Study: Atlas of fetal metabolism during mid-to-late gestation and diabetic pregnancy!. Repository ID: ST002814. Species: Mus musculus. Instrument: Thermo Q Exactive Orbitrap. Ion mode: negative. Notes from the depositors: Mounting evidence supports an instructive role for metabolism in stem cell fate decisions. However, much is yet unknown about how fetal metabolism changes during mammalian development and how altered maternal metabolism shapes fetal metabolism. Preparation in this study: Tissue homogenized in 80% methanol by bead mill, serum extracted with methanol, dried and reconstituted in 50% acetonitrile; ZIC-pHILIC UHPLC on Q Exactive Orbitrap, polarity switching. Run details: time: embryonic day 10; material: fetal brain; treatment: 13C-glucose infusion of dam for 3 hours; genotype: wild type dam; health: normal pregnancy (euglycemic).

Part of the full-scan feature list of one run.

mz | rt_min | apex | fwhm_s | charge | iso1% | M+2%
227.098 | 13.51 | 1.3e4 | 20 | - | - | -
224.047 | 13.51 | 1.3e4 | 14 | - | - | -
267.091 | 13.51 | 1.1e4 | 17 | - | - | -
209.100 | 13.57 | 6.9e4 | 27 | - | - | -
136.948 | 13.57 | 4.5e4 | 253 | 1 | 14 | -
298.912 | 13.57 | 3.2e4 | 86 | - | - | -
276.930 | 13.57 | 2.7e4 | 156 | - | - | -
307.078 | 13.57 | 2.7e4 | 34 | - | - | -
249.093 | 13.57 | 1.9e4 | 27 | - | - | -
329.059 | 13.57 | 1.3e4 | 24 | - | - | -
293.083 | 13.57 | 1.3e4 | 24 | - | - | -
315.064 | 13.57 | 1.2e4 | 20 | - | - | -
225.002 | 13.62 | 4.5e4 | 24 | - | - | -
180.951 | 13.68 | 1.9e4 | 269 | - | - | -
180.988 | 13.68 | 1.3e4 | 28 | - | - | -
158.942 | 13.74 | 7.7e4 | 291 | - | - | -
174.916 | 13.74 | 1.8e4 | 267 | - | - | -
260.891 | 13.74 | 1.5e4 | 139 | - | - | -
182.932 | 13.79 | 3.8e4 | 69 | - | - | -
241.993 | 13.79 | 1.4e4 | 17 | - | - | -
96.958 | 13.86 | 3.1e4 | 143 | - | - | -
184.988 | 13.86 | 2.0e4 | 76 | - | - | -
240.869 | 13.86 | 1.1e4 | 197 | - | - | -
260.872 | 13.91 | 1.6e5 | 28 | - | - | -
118.940 | 13.91 | 9.4e4 | 28 | - | - | -
282.854 | 13.91 | 5.0e4 | 28 | - | - | -
358.848 | 13.91 | 3.2e4 | 25 | - | - | -
380.830 | 13.91 | 2.4e4 | 28 | - | - | -
182.980 | 13.91 | 2.3e4 | 28 | - | - | -
300.852 | 13.91 | 2.0e4 | 28 | - | - | -
138.930 | 13.91 | 1.7e4 | 25 | - | - | -
280.859 | 13.91 | 1.6e4 | 28 | - | - | -
240.894 | 13.91 | 1.6e4 | 21 | - | - | -
322.846 | 13.91 | 1.5e4 | 32 | - | - | -
182.942 | 13.91 | 1.4e4 | 14 | - | - | -
378.841 | 13.91 | 1.3e4 | 21 | - | - | -
276.846 | 13.91 | 1.2e4 | 25 | - | - | -
471.959 | 13.97 | 1.5e4 | 28 | - | - | -
402.812 | 13.97 | 1.3e4 | 21 | - | - | -
278.870 | 13.97 | 1.1e4 | 28 | - | - | -
252.923 | 13.97 | 1.1e4 | 113 | - | - | -
286.012 | 14.09 | 2.7e4 | 253 | - | - | -
196.927 | 14.09 | 2.2e4 | 229 | - | - | -
325.182 | 14.15 | 2.5e4 | 519 | - | - | -
182.987 | 14.26 | 5.6e4 | 56 | - | - | -
178.914 | 14.26 | 3.4e4 | 28 | - | - | -
218.897 | 14.26 | 1.5e4 | 32 | - | - | -
460.797 | 14.26 | 1.3e4 | 21 | - | - | -
360.825 | 14.26 | 1.1e4 | 42 | - | - | -
158.924 | 14.32 | 1.6e5 | 28 | - | - | -
340.838 | 14.32 | 1.2e5 | 25 | - | - | -
362.820 | 14.32 | 3.9e4 | 25 | - | - | -
358.836 | 14.32 | 2.7e4 | 53 | - | - | -
438.814 | 14.32 | 2.1e4 | 25 | - | - | -
320.860 | 14.32 | 1.4e4 | 28 | - | - | -
297.151 | 14.32 | 1.4e4 | 440 | - | - | -
551.926 | 14.32 | 1.2e4 | 21 | - | - | -
192.918 | 14.38 | 3.2e4 | 264 | - | - | -
380.818 | 14.38 | 1.9e4 | 32 | - | - | -
384.802 | 14.38 | 1.2e4 | 25 | - | - | -
229.888 | 14.38 | 1.1e4 | 28 | - | - | -
182.935 | 14.50 | 6.7e4 | 171 | - | - | -
123.945 | 14.50 | 2.5e4 | 64 | - | - | -
182.998 | 14.56 | 1.4e4 | 32 | - | - | -
258.890 | 14.62 | 1.7e4 | 271 | - | - | -
208.933 | 14.62 | 1.3e4 | 218 | - | - | -
94.991 | 14.68 | 2.7e5 | 101 | - | - | -
152.925 | 14.68 | 2.8e4 | 256 | - | - | -
184.936 | 14.68 | 1.8e4 | 99 | - | - | -
188.953 | 14.74 | 1.4e4 | 223 | - | - | -
182.942 | 14.80 | 1.3e4 | 46 | - | - | -
420.791 | 14.80 | 1.1e4 | 21 | - | - | -
398.822 | 14.85 | 7.1e4 | 25 | - | - | -
209.891 | 14.85 | 2.5e4 | 28 | - | - | -
420.804 | 14.85 | 1.7e4 | 21 | - | - | -
198.907 | 14.85 | 1.4e4 | 21 | - | - | -
438.801 | 14.85 | 1.1e4 | 21 | - | - | -
74.992 | 14.91 | 6.3e4 | 423 | - | - | -
184.951 | 14.97 | 1.9e4 | 243 | - | - | -
307.994 | 14.97 | 1.7e4 | 267 | - | - | -
176.940 | 15.03 | 5.2e4 | 271 | - | - | -
182.981 | 15.03 | 2.1e4 | 25 | - | - | -
240.888 | 15.03 | 1.3e4 | 271 | - | - | -
183.028 | 15.09 | 3.2e4 | 28 | - | - | -
158.974 | 15.15 | 2.4e4 | 274 | - | - | -
250.035 | 15.27 | 7.2e4 | 277 | - | - | -
182.991 | 15.27 | 5.9e4 | 21 | - | - | -
235.952 | 15.27 | 3.1e4 | 153 | - | - | -
194.939 | 15.27 | 1.8e4 | 260 | - | - | -
430.871 | 15.27 | 1.5e4 | 212 | - | - | -
236.920 | 15.27 | 1.2e4 | 236 | - | - | -
182.937 | 15.33 | 4.7e4 | 28 | - | - | -
175.931 | 15.33 | 1.8e4 | 25 | - | - | -
330.912 | 15.33 | 1.8e4 | 240 | - | - | -
242.912 | 15.33 | 1.4e4 | 264 | - | - | -
152.969 | 15.44 | 1.2e4 | 247 | - | - | -
478.788 | 15.44 | 1.1e4 | 25 | - | - | -
288.894 | 15.50 | 1.8e4 | 202 | - | - | -
182.943 | 15.50 | 1.3e4 | 18 | - | - | -
182.987 | 15.62 | 6.1e4 | 119 | - | - | -
132.982 | 15.62 | 2.2e4 | 250 | - | - | -
416.831 | 15.62 | 1.3e4 | 230 | - | - | -
76.990 | 15.68 | 1.4e4 | 303 | - | - | -
206.045 | 15.74 | 8.8e4 | 285 | - | - | -
156.938 | 15.74 | 1.2e4 | 246 | - | - | -
215.046 | 15.79 | 1.5e4 | 294 | - | - | -
75.993 | 15.79 | 1.2e4 | 284 | - | - | -
94.969 | 15.85 | 1.3e4 | 124 | - | - | -
172.915 | 15.85 | 1.2e4 | 254 | - | - | -
234.925 | 15.91 | 2.0e4 | 246 | - | - | -
184.936 | 15.91 | 1.5e4 | 66 | - | - | -
262.906 | 15.91 | 1.5e4 | 137 | - | - | -
408.888 | 15.91 | 1.4e4 | 195 | - | - | -
282.905 | 15.91 | 1.3e4 | 264 | - | - | -
148.960 | 15.96 | 2.4e4 | 250 | - | - | -
407.899 | 15.96 | 1.3e4 | 202 | - | - | -
238.947 | 16.02 | 1.6e4 | 209 | - | - | -
272.915 | 16.02 | 1.2e4 | 163 | - | - | -
156.947 | 16.07 | 1.9e4 | 250 | - | - | -
182.955 | 16.13 | 6.0e4 | 135 | - | - | -
256.914 | 16.13 | 1.1e4 | 135 | - | - | -
268.070 | 16.25 | 3.2e4 | 267 | - | - | -
214.932 | 16.25 | 1.4e4 | 240 | - | - | -
305.993 | 16.25 | 1.3e4 | 250 | - | - | -
216.914 | 16.25 | 1.3e4 | 281 | - | - | -
388.852 | 16.25 | 1.1e4 | 131 | - | - | -
182.996 | 16.31 | 2.0e4 | 17 | - | - | -
414.842 | 16.37 | 1.6e4 | 160 | - | - | -
255.917 | 16.37 | 1.6e4 | 177 | - | - | -
330.920 | 16.37 | 1.3e4 | 184 | - | - | -
336.866 | 16.42 | 2.1e4 | 191 | - | - | -
134.959 | 16.48 | 3.4e4 | 326 | - | - | -
212.949 | 16.48 | 1.7e4 | 188 | - | - | -
372.874 | 16.48 | 1.7e4 | 167 | - | - | -
234.931 | 16.48 | 1.6e4 | 240 | - | - | -
447.993 | 16.48 | 1.2e4 | 177 | - | - | -
256.889 | 16.48 | 1.1e4 | 191 | - | - | -
154.958 | 16.53 | 4.6e4 | 184 | - | - | -
392.861 | 16.53 | 1.9e4 | 167 | - | - | -
292.915 | 16.53 | 1.5e4 | 152 | - | - | -
198.948 | 16.53 | 1.4e4 | 167 | - | - | -
140.964 | 16.59 | 1.2e5 | 274 | 1 | 13 | -
314.884 | 16.59 | 6.4e4 | 195 | - | - | -
172.975 | 16.59 | 1.7e4 | 250 | - | - | -
296.880 | 16.59 | 1.3e4 | 124 | - | - | -
166.029 | 16.59 | 1.1e4 | 410 | - | - | -
250.946 | 16.65 | 2.0e5 | 191 | - | - | -
406.900 | 16.65 | 6.2e4 | 209 | - | - | -
251.946 | 16.65 | 2.1e4 | 177 | - | - | -
252.942 | 16.71 | 2.2e4 | 188 | - | - | -
290.015 | 16.71 | 1.5e4 | 264 | - | - | -
274.917 | 16.71 | 1.3e4 | 184 | - | - | -
315.884 | 16.71 | 1.2e4 | 181 | - | - | -
328.923 | 16.76 | 1.3e5 | 188 | 1 | 18 | -
254.918 | 16.76 | 1.2e5 | 198 | - | - | -
154.970 | 16.76 | 2.7e4 | 142 | - | - | -
232.935 | 16.76 | 1.1e4 | 195 | - | - | -
232.948 | 16.82 | 1.5e4 | 138 | - | - | -
288.069 | 16.82 | 1.4e4 | 163 | - | - | -
356.865 | 16.82 | 1.4e4 | 195 | - | - | -
276.925 | 16.82 | 1.2e4 | 163 | - | - | -
172.969 | 16.88 | 1.9e5 | 198 | - | - | -
354.877 | 16.88 | 4.8e4 | 163 | - | - | -
196.940 | 16.88 | 1.1e4 | 212 | - | - | -
152.982 | 16.94 | 2.5e4 | 153 | - | - | -
182.930 | 17.00 | 3.2e4 | 123 | - | - | -
155.070 | 17.00 | 1.2e4 | 287 | - | - | -
270.892 | 17.00 | 1.2e4 | 142 | - | - | -
114.950 | 17.05 | 2.1e4 | 284 | - | - | -
123.945 | 17.11 | 2.5e4 | 27 | - | - | -
165.942 | 17.11 | 1.2e4 | 264 | - | - | -
182.938 | 17.17 | 5.6e4 | 72 | - | - | -
156.906 | 17.17 | 2.5e4 | 45 | - | - | -
280.904 | 17.17 | 2.2e4 | 198 | - | - | -
192.974 | 17.17 | 1.6e4 | 181 | - | - | -
299.862 | 17.17 | 1.1e4 | 24 | - | - | -
254.930 | 17.23 | 1.6e4 | 142 | - | - | -
194.963 | 17.23 | 1.3e4 | 110 | - | - | -
138.981 | 17.23 | 1.1e4 | 166 | - | - | -
156.941 | 17.28 | 1.2e5 | 278 | - | - | -
294.910 | 17.28 | 4.0e4 | 114 | - | - | -
142.961 | 17.28 | 1.7e4 | 271 | - | - | -
300.902 | 17.28 | 1.5e4 | 284 | - | - | -
238.890 | 17.28 | 1.4e4 | 45 | - | - | -
376.858 | 17.39 | 3.1e4 | 128 | - | - | -
182.897 | 17.39 | 2.2e4 | 24 | - | - | -
183.030 | 17.39 | 1.1e4 | 21 | - | - | -
194.951 | 17.45 | 1.1e5 | 180 | - | - | -
276.900 | 17.45 | 2.2e4 | 120 | - | - | -
206.936 | 17.45 | 1.6e4 | 202 | - | - | -
180.956 | 17.51 | 1.1e5 | 209 | 1 | 13 | 44
272.017 | 17.51 | 2.6e4 | 284 | - | - | -
189.957 | 17.51 | 1.8e4 | 205 | - | - | -
258.946 | 17.51 | 1.5e4 | 55 | - | - | -
72.968 | 17.51 | 1.3e4 | 434 | - | - | -
222.913 | 17.57 | 9.4e4 | 195 | - | - | -
116.958 | 17.57 | 5.0e4 | 500 | - | - | -
234.943 | 17.57 | 4.9e4 | 66 | - | - | -
342.871 | 17.57 | 2.1e4 | 24 | - | - | -
184.953 | 17.57 | 1.5e4 | 184 | - | - | -
316.043 | 17.57 | 1.1e4 | 216 | - | - | -
280.872 | 17.57 | 1.1e4 | 261 | - | - | -
246.928 | 17.63 | 1.1e5 | 58 | 1 | 13 | 18
224.914 | 17.63 | 7.2e4 | 58 | - | - | -
316.891 | 17.63 | 2.2e4 | 31 | - | - | -
306.895 | 17.63 | 2.2e4 | 52 | - | - | -
426.852 | 17.63 | 2.1e4 | 21 | - | - | -
260.922 | 17.63 | 1.6e4 | 59 | - | - | -
460.840 | 17.63 | 1.6e4 | 31 | - | - | -
247.910 | 17.63 | 1.3e4 | 28 | - | - | -
355.999 | 17.63 | 1.2e4 | 31 | - | - | -
298.938 | 17.63 | 1.1e4 | 28 | - | - | -
244.904 | 17.68 | 6.9e4 | 35 | - | - | -
312.009 | 17.68 | 6.0e4 | 45 | - | - | -
328.877 | 17.68 | 6.0e4 | 28 | - | - | -
312.900 | 17.68 | 5.9e4 | 41 | - | - | -
310.876 | 17.68 | 5.7e4 | 28 | - | - | -
182.990 | 17.68 | 5.7e4 | 120 | - | - | -
264.907 | 17.68 | 5.6e4 | 31 | - | - | -
377.980 | 17.68 | 4.1e4 | 34 | - | - | -
352.892 | 17.68 | 4.1e4 | 35 | - | - | -
300.915 | 17.68 | 4.0e4 | 28 | - | - | -
262.906 | 17.68 | 3.7e4 | 41 | - | - | -
330.878 | 17.68 | 3.7e4 | 34 | - | - | -
448.834 | 17.68 | 2.2e4 | 14 | - | - | -
286.921 | 17.68 | 1.9e4 | 24 | - | - | -
288.885 | 17.68 | 1.8e4 | 31 | - | - | -
370.870 | 17.74 | 5.5e4 | 17 | - | - | -
350.868 | 17.74 | 5.4e4 | 17 | - | - | -
250.919 | 17.74 | 5.3e4 | 17 | - | - | -
394.848 | 17.74 | 4.6e4 | 27 | - | - | -
418.863 | 17.74 | 3.9e4 | 17 | - | - | -
436.841 | 17.74 | 3.7e4 | 17 | - | - | -
434.840 | 17.74 | 3.1e4 | 27 | - | - | -
239.928 | 17.74 | 2.6e4 | 17 | - | - | -
417.973 | 17.74 | 2.6e4 | 20 | - | - | -
378.871 | 17.74 | 2.0e4 | 14 | - | - | -
483.944 | 17.74 | 2.0e4 | 17 | - | - | -
356.883 | 17.80 | 9.0e4 | 17 | - | - | -
336.887 | 17.80 | 7.7e4 | 17 | - | - | -
409.864 | 17.80 | 7.3e4 | 17 | - | - | -
303.901 | 17.80 | 6.8e4 | 17 | - | - | -
389.868 | 17.80 | 6.0e4 | 14 | - | - | -
364.871 | 17.80 | 5.6e4 | 14 | - | - | -
344.875 | 17.80 | 5.2e4 | 20 | - | - | -
462.846 | 17.80 | 5.2e4 | 13 | - | - | -
366.883 | 17.80 | 4.9e4 | 27 | - | - | -
450.839 | 17.80 | 4.8e4 | 14 | - | - | -
311.889 | 17.80 | 4.1e4 | 14 | - | - | -
397.857 | 17.80 | 4.0e4 | 17 | - | - | -
408.852 | 17.80 | 3.8e4 | 14 | - | - | -
417.852 | 17.80 | 3.7e4 | 17 | - | - | -
375.866 | 17.80 | 3.7e4 | 20 | - | - | -
283.905 | 17.80 | 3.2e4 | 10 | - | - | -
456.831 | 17.80 | 2.7e4 | 13 | - | - | -
313.900 | 17.80 | 2.3e4 | 17 | - | - | -
304.899 | 17.80 | 2.2e4 | 17 | - | - | -
106.039 | 17.80 | 2.1e4 | 20 | - | - | -
160.947 | 17.80 | 2.1e4 | 113 | - | - | -
292.909 | 17.80 | 1.9e4 | 13 | - | - | -
589.907 | 17.80 | 1.7e4 | 13 | - | - | -
495.832 | 17.85 | 6.6e4 | 17 | - | - | -
505.830 | 17.85 | 5.3e4 | 13 | - | - | -
515.828 | 17.85 | 5.2e4 | 13 | - | - | -
333.896 | 17.85 | 5.0e4 | 13 | - | - | -
548.813 | 17.85 | 4.9e4 | 13 | - | - | -
442.850 | 17.85 | 4.4e4 | 13 | - | - | -
346.886 | 17.85 | 4.2e4 | 10 | - | - | -
538.817 | 17.85 | 4.0e4 | 13 | - | - | -
399.868 | 17.85 | 4.0e4 | 13 | - | - | -
419.864 | 17.85 | 3.9e4 | 17 | - | - | -
523.817 | 17.85 | 2.9e4 | 17 | - | - | -
101.979 | 17.85 | 2.5e4 | 17 | - | - | -
568.809 | 17.85 | 2.5e4 | 13 | - | - | -
432.855 | 17.85 | 2.3e4 | 17 | - | - | -
482.824 | 17.85 | 1.7e4 | 24 | - | - | -
644.781 | 17.91 | 2.6e4 | 13 | - | - | -
144.109 | 17.91 | 1.9e4 | 532 | - | - | -
103.013 | 17.91 | 1.5e4 | 503 | - | - | -
178.973 | 17.96 | 4.4e4 | 34 | - | - | -
580.809 | 17.96 | 4.2e4 | 13 | - | - | -
611.794 | 17.96 | 2.9e4 | 13 | - | - | -
183.027 | 17.96 | 2.4e4 | 41 | - | - | -
134.984 | 18.02 | 1.8e5 | 62 | - | - | -
101.010 | 18.02 | 7.1e4 | 25 | - | - | -
145.121 | 18.02 | 5.3e4 | 346 | - | - | -
100.995 | 18.07 | 3.4e5 | 10 | - | - | -
122.960 | 18.07 | 3.0e5 | 35 | - | - | -
789.399 | 18.07 | 1.4e5 | 32 | - | - | -
754.078 | 18.07 | 1.2e5 | 32 | - | - | -
732.087 | 18.07 | 8.1e4 | 32 | - | - | -
160.963 | 18.07 | 6.8e4 | 26 | - | - | -
266.927 | 18.13 | 2.5e5 | 42 | - | - | -
166.978 | 18.13 | 2.0e5 | 35 | - | - | -
767.409 | 18.13 | 1.3e5 | 35 | - | - | -
306.920 | 18.13 | 8.5e4 | 42 | - | - | -
122.972 | 18.18 | 1.6e5 | 38 | - | - | -
184.993 | 18.18 | 1.5e5 | 28 | - | - | -
168.971 | 18.18 | 1.4e5 | 38 | - | - | -
184.974 | 18.18 | 1.2e5 | 19 | - | - | -
163.992 | 18.18 | 1.2e5 | 35 | - | - | -
438.862 | 18.18 | 1.0e5 | 35 | - | - | -
99.041 | 18.18 | 8.9e4 | 42 | - | - | -
855.720 | 18.18 | 8.2e4 | 29 | - | - | -
158.987 | 18.18 | 7.5e4 | 35 | - | - | -
312.009 | 18.18 | 7.3e4 | 35 | - | - | -
357.905 | 18.18 | 6.7e4 | 25 | - | - | -
270.941 | 18.23 | 3.3e5 | 29 | - | - | -
182.987 | 18.23 | 3.1e5 | 35 | - | - | -
188.945 | 18.23 | 2.9e5 | 35 | - | - | -
123.002 | 18.23 | 2.9e5 | 12 | - | - | -
100.980 | 18.23 | 2.9e5 | 32 | - | - | -
122.929 | 18.23 | 2.8e5 | 12 | - | - | -
189.006 | 18.23 | 2.7e5 | 25 | - | - | -
188.867 | 18.23 | 2.4e5 | 12 | - | - | -
101.011 | 18.23 | 2.4e5 | 25 | - | - | -
229.022 | 18.23 | 2.3e5 | 19 | - | - | -
164.976 | 18.23 | 2.2e5 | 32 | - | - | -
100.957 | 18.23 | 2.1e5 | 22 | - | - | -
162.951 | 18.23 | 2.1e5 | 32 | - | - | -
296.917 | 18.23 | 1.7e5 | 29 | - | - | -
897.699 | 18.23 | 1.6e5 | 32 | - | - | -
188.949 | 18.23 | 1.6e5 | 38 | - | - | -
270.977 | 18.23 | 1.6e5 | 29 | - | - | -
140.994 | 18.23 | 1.5e5 | 38 | - | - | -
206.980 | 18.23 | 1.5e5 | 28 | - | - | -
100.971 | 18.23 | 1.4e5 | 32 | - | - | -
206.937 | 18.23 | 1.4e5 | 19 | - | - | -
580.309 | 18.23 | 1.4e5 | 25 | - | - | -
205.005 | 18.23 | 1.1e5 | 32 | - | - | -
165.013 | 18.23 | 1.1e5 | 28 | - | - | -
141.021 | 18.23 | 1.0e5 | 35 | - | - | -
207.028 | 18.23 | 9.0e4 | 22 | - | - | -
983.665 | 18.23 | 8.3e4 | 32 | - | - | -
185.034 | 18.23 | 7.9e4 | 32 | - | - | -
211.951 | 18.23 | 7.7e4 | 32 | - | - | -
739.253 | 18.23 | 7.0e4 | 25 | - | - | -
114.999 | 18.23 | 6.8e4 | 38 | - | - | -
771.738 | 18.28 | 3.2e5 | 38 | - | - | -
100.987 | 18.28 | 3.0e5 | 38 | - | - | -
81.989 | 18.28 | 2.6e5 | 29 | - | - | -
758.748 | 18.28 | 2.5e5 | 19 | - | - | -
383.886 | 18.28 | 2.5e5 | 29 | - | - | -
462.865 | 18.28 | 2.5e5 | 22 | - | - | -
791.734 | 18.28 | 2.4e5 | 32 | - | - | -
250.938 | 18.28 | 1.9e5 | 35 | - | - | -
707.765 | 18.28 | 1.9e5 | 19 | - | - | -
568.829 | 18.28 | 1.8e5 | 16 | - | - | -
601.801 | 18.28 | 1.7e5 | 29 | - | - | -
465.853 | 18.28 | 1.7e5 | 22 | - | - | -
696.772 | 18.28 | 1.7e5 | 32 | - | - | -
131.966 | 18.28 | 1.6e5 | 38 | - | - | -
180.959 | 18.28 | 1.6e5 | 32 | - | - | -
362.889 | 18.28 | 1.6e5 | 32 | - | - | -
372.891 | 18.28 | 1.6e5 | 35 | - | - | -
643.792 | 18.28 | 1.5e5 | 13 | - | - | -
655.284 | 18.28 | 1.4e5 | 12 | - | - | -
290.931 | 18.28 | 1.4e5 | 35 | - | - | -
877.701 | 18.28 | 1.4e5 | 38 | - | - | -
719.258 | 18.28 | 1.4e5 | 25 | 2 | 108 | -
84.989 | 18.28 | 1.4e5 | 25 | - | - | -
321.913 | 18.28 | 1.4e5 | 29 | - | - | -
431.865 | 18.28 | 1.3e5 | 22 | - | - | -
613.294 | 18.28 | 1.3e5 | 32 | - | - | -
332.899 | 18.28 | 1.3e5 | 35 | - | - | -
91.637 | 18.28 | 1.3e5 | 22 | - | - | -
134.971 | 18.28 | 1.2e5 | 35 | - | - | -
205.964 | 18.28 | 1.2e5 | 22 | - | - | -
838.052 | 18.28 | 1.2e5 | 29 | - | - | -
271.936 | 18.28 | 1.1e5 | 25 | - | - | -
864.710 | 18.28 | 1.1e5 | 25 | - | - | -
323.903 | 18.28 | 9.8e4 | 19 | - | - | -
100.217 | 18.28 | 9.4e4 | 25 | - | - | -
402.881 | 18.28 | 8.8e4 | 32 | - | - | -
269.957 | 18.28 | 8.4e4 | 32 | - | - | -
860.041 | 18.28 | 8.2e4 | 35 | - | - | -
100.978 | 18.28 | 8.2e4 | 42 | - | - | -
686.272 | 18.28 | 8.2e4 | 32 | - | - | -
83.724 | 18.28 | 7.8e4 | 29 | - | - | -
970.675 | 18.28 | 7.4e4 | 32 | - | - | -
206.869 | 18.28 | 7.3e4 | 19 | - | - | -
171.983 | 18.28 | 7.1e4 | 25 | - | - | -
184.953 | 18.28 | 6.4e4 | 25 | - | - | -
248.995 | 18.28 | 6.3e4 | 32 | - | - | -
473.856 | 18.28 | 6.2e4 | 19 | - | - | -
478.854 | 18.28 | 5.8e4 | 28 | - | - | -
264.907 | 18.28 | 5.4e4 | 28 | - | - | -
204.969 | 18.33 | 3.3e5 | 32 | - | - | -
294.919 | 18.33 | 3.2e5 | 29 | - | - | -
303.907 | 18.33 | 3.0e5 | 22 | - | - | -
294.884 | 18.33 | 3.0e5 | 29 | - | - | -
256.925 | 18.33 | 3.0e5 | 29 | - | - | -
200.955 | 18.33 | 2.9e5 | 48 | - | - | -
389.875 | 18.33 | 2.8e5 | 22 | - | - | -
294.844 | 18.33 | 2.6e5 | 35 | - | - | -
188.926 | 18.33 | 2.5e5 | 28 | - | - | -
400.838 | 18.33 | 2.5e5 | 16 | - | - | -
802.736 | 18.33 | 2.4e5 | 35 | - | - | -
334.873 | 18.33 | 2.4e5 | 25 | - | - | -
310.933 | 18.33 | 2.4e5 | 29 | - | - | -
